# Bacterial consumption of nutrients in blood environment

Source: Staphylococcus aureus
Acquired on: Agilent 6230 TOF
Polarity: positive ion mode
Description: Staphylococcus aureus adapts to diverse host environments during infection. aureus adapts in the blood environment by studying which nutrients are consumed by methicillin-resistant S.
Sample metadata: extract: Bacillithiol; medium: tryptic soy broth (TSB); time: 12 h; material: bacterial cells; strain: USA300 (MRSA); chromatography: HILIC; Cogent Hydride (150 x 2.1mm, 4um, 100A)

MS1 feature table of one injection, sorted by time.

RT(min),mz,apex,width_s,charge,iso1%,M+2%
1.49,580.320,1.2e4,192,-,-,-
1.49,549.322,8.8e3,5,-,-,-
1.49,424.369,8.7e3,13,-,-,-
1.49,421.359,8.2e3,7,-,-,-
1.49,520.412,7.5e3,9,-,-,-
1.49,296.265,7.0e3,9,-,-,-
1.51,152.145,4.9e4,4,-,-,-
1.51,938.676,4.3e4,5,1,56,-
1.51,523.345,4.2e4,6,-,-,-
1.51,365.166,4.2e4,12,-,-,-
1.51,901.585,3.8e4,5,1,56,-
1.51,175.172,3.6e4,4,-,-,-
1.51,668.369,2.2e4,70,-,-,-
1.51,624.344,2.0e4,168,-,-,-
1.51,556.445,1.6e4,3,-,-,-
1.51,570.461,1.6e4,8,-,-,-
1.51,526.437,1.4e4,106,-,-,-
1.51,341.313,1.2e4,6,-,-,-
1.51,546.404,9.3e3,7,-,-,-
1.51,512.419,8.4e3,4,-,-,-
1.52,185.095,4.9e4,4,-,-,-
1.52,302.140,3.9e4,7,-,-,-
1.52,268.218,3.2e4,4,-,-,-
1.52,211.149,2.6e4,3,-,-,-
1.52,952.691,2.5e4,9,1,58,-
1.52,673.323,2.4e4,237,1,41,-
1.52,177.055,2.3e4,4,-,-,-
1.52,717.349,2.0e4,235,-,-,-
1.52,712.394,1.8e4,95,-,-,-
1.52,70.070,1.6e4,5,-,-,-
1.52,761.374,1.3e4,4,-,-,-
1.52,756.416,1.1e4,79,-,-,-
1.54,261.130,4.9e4,9,1,27,-
1.54,443.170,4.6e4,4,-,-,-
1.54,176.098,4.5e4,6,-,-,-
1.54,268.089,3.5e4,4,-,-,-
1.54,174.082,3.2e4,7,-,-,-
1.54,465.153,2.9e4,4,-,-,-
1.54,127.112,2.2e4,4,-,-,-
1.54,181.108,1.8e4,15,-,-,-
